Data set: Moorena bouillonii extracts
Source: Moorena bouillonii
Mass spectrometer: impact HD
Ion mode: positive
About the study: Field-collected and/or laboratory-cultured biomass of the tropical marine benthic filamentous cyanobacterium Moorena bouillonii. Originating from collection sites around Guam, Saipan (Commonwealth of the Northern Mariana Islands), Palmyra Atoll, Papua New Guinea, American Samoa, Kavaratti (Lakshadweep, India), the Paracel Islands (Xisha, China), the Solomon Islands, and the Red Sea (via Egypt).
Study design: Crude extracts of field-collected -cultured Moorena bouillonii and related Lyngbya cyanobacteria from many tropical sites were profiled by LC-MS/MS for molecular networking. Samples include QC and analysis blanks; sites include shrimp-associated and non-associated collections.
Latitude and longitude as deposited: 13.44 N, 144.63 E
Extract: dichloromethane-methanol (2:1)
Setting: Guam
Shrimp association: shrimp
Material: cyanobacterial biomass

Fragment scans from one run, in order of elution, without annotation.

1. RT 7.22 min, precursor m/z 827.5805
117.0436 (18), 224.1493 (78), 445.2855 (43), 473.3175 (19), 572.3906 (23), 587.3900 (113), 588.3914 (32), 714.4900 (36), 715.4976 (21), 827.5791 (999)

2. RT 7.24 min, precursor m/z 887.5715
531.2382 (91), 559.2318 (90), 591.2585 (999), 592.2628 (384), 593.2619 (101), 608.2631 (158), 609.2704 (481), 610.2708 (191), 632.3871 (137), 887.5702 (212)

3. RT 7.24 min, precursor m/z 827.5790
224.1492 (71), 445.2887 (53), 446.2926 (16), 473.3203 (23), 572.3915 (23), 587.3909 (94), 588.3939 (31), 714.4935 (40), 715.5009 (31), 827.5803 (999)

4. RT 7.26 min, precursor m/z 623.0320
331.9447 (125), 393.9637 (219), 413.9702 (116), 415.9670 (126), 455.9824 (172), 475.9888 (186), 477.9858 (330), 540.0034 (899), 558.0148 (281), 623.0319 (999)

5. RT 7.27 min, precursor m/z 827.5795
224.1492 (68), 377.2332 (14), 445.2875 (59), 473.3166 (20), 572.3928 (26), 587.3899 (90), 588.3959 (27), 714.4933 (49), 715.4941 (20), 827.5794 (999)

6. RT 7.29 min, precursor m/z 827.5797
224.1476 (73), 225.1515 (20), 445.2885 (79), 473.3216 (26), 572.3923 (35), 587.3922 (109), 588.3953 (36), 714.4932 (47), 715.4979 (24), 827.5789 (999)

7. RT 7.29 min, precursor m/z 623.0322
331.9440 (99), 393.9642 (190), 413.9708 (128), 415.9667 (117), 455.9818 (166), 475.9889 (166), 477.9857 (324), 540.0044 (843), 558.0157 (311), 623.0318 (999)

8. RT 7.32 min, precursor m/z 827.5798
224.1483 (74), 445.2865 (71), 446.2912 (17), 473.3178 (28), 572.3916 (34), 587.3905 (112), 588.3944 (38), 714.4919 (49), 715.5016 (17), 827.5792 (999)

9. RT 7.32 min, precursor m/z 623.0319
393.9642 (161), 413.9713 (110), 415.9665 (110), 455.9829 (159), 475.9890 (171), 477.9862 (314), 540.0042 (863), 558.0164 (294), 620.6082 (87), 623.0317 (999)

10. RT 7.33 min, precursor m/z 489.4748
110.0556 (40), 151.1005 (82), 166.1246 (125), 198.1175 (165), 207.1671 (85), 221.1843 (49), 419.3948 (46), 487.3217 (35), 487.3625 (29), 489.4748 (999)

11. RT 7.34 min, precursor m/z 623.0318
331.9439 (114), 393.9632 (209), 413.9719 (160), 415.9661 (138), 455.9835 (178), 475.9897 (204), 477.9852 (366), 540.0040 (873), 558.0152 (285), 623.0314 (999)

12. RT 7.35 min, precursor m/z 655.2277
344.2120 (121), 461.2263 (131), 576.3085 (467), 577.3120 (192), 613.1799 (424), 614.1836 (176), 615.1794 (477), 616.1803 (142), 653.4664 (107), 655.2274 (999)

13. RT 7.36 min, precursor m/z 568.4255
105.0414 (613), 119.0590 (717), 121.0748 (636), 123.0906 (894), 145.0776 (999), 157.0794 (794), 161.1100 (607), 197.1145 (636), 209.1143 (654), 217.1417 (693)

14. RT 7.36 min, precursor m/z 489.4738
110.0553 (73), 151.0995 (77), 152.1075 (27), 166.1258 (97), 198.1174 (125), 207.1670 (69), 221.1830 (39), 419.3939 (31), 487.3588 (24), 489.4745 (999)

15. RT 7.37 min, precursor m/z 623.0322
393.9637 (180), 413.9704 (136), 415.9678 (99), 455.9830 (149), 475.9899 (174), 477.9854 (348), 540.0039 (855), 541.0060 (112), 558.0157 (240), 623.0317 (999)

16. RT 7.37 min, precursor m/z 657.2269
576.3089 (489), 577.3112 (236), 613.1797 (562), 614.1844 (213), 615.1781 (460), 616.1824 (155), 654.6558 (593), 655.2275 (980), 655.6580 (326), 657.2267 (999)

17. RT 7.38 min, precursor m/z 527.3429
152.1090 (18), 153.1100 (20), 187.0558 (17), 350.3673 (18), 415.2121 (26), 456.2551 (46), 457.2594 (19), 524.4642 (218), 525.4644 (62), 527.3444 (999)

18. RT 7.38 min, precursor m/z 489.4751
110.0565 (35), 151.1010 (105), 166.1252 (113), 198.1173 (162), 207.1690 (69), 221.1845 (36), 419.3921 (41), 487.3591 (42), 487.4073 (23), 489.4746 (999)

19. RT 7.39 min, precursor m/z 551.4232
105.0414 (622), 119.0585 (710), 143.0616 (533), 145.0777 (855), 159.0943 (618), 197.1129 (583), 205.1404 (737), 459.3565 (627), 548.4452 (999), 549.4384 (805)

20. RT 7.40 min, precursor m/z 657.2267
237.0648 (210), 576.3083 (508), 577.3132 (240), 613.1810 (498), 614.1805 (228), 615.1788 (487), 654.6536 (468), 655.2289 (999), 655.6573 (207), 657.2269 (975)

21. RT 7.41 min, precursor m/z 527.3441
217.0679 (24), 274.1690 (22), 364.3877 (35), 415.2136 (28), 456.2532 (40), 488.2499 (24), 511.4642 (20), 524.4639 (205), 525.4590 (77), 527.3433 (999)

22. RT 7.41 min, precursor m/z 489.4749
110.0553 (51), 151.1008 (78), 166.1247 (124), 198.1177 (141), 207.1679 (63), 221.1845 (46), 419.3960 (34), 487.3629 (34), 487.4066 (31), 489.4746 (999)

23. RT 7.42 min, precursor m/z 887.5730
531.2367 (123), 549.2476 (86), 559.2322 (87), 591.2600 (999), 592.2631 (412), 593.2680 (87), 608.2633 (139), 609.2701 (467), 610.2737 (192), 887.5729 (212)

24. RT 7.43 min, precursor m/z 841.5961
224.1482 (81), 459.3039 (36), 487.3371 (33), 533.2513 (36), 592.2689 (66), 593.2753 (99), 601.4070 (103), 602.4087 (42), 728.5068 (57), 841.5958 (999)

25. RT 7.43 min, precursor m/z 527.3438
105.0412 (60), 152.1077 (50), 217.0667 (82), 274.1672 (51), 350.3696 (79), 364.3902 (96), 511.4597 (88), 524.4617 (496), 525.4565 (189), 527.3426 (999)

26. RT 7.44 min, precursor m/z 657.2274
105.0411 (231), 237.0637 (999), 238.0659 (218), 613.1774 (272), 654.6562 (995), 655.2260 (535), 655.4351 (200), 655.5062 (292), 655.6548 (682), 657.2255 (449)

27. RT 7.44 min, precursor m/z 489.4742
110.0560 (43), 151.1005 (79), 166.1244 (128), 198.1174 (169), 207.1689 (72), 208.1727 (21), 418.1890 (25), 419.3926 (43), 487.3530 (50), 489.4742 (999)

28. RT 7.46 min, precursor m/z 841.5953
224.1490 (84), 459.3078 (46), 533.2547 (37), 586.4045 (24), 592.2654 (37), 593.2756 (103), 594.2788 (30), 601.4095 (90), 728.5125 (46), 841.5961 (999)

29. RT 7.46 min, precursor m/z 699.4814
311.2835 (306), 312.2854 (75), 613.4444 (287), 614.4451 (122), 696.4953 (42), 696.6603 (104), 697.5172 (61), 697.5587 (65), 697.6586 (68), 699.4828 (999)

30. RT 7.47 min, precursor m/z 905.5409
538.2527 (223), 567.2152 (529), 625.2663 (588), 626.2312 (282), 626.2643 (345), 627.2377 (999), 628.2382 (471), 629.2437 (500), 903.5683 (559), 905.5446 (719)
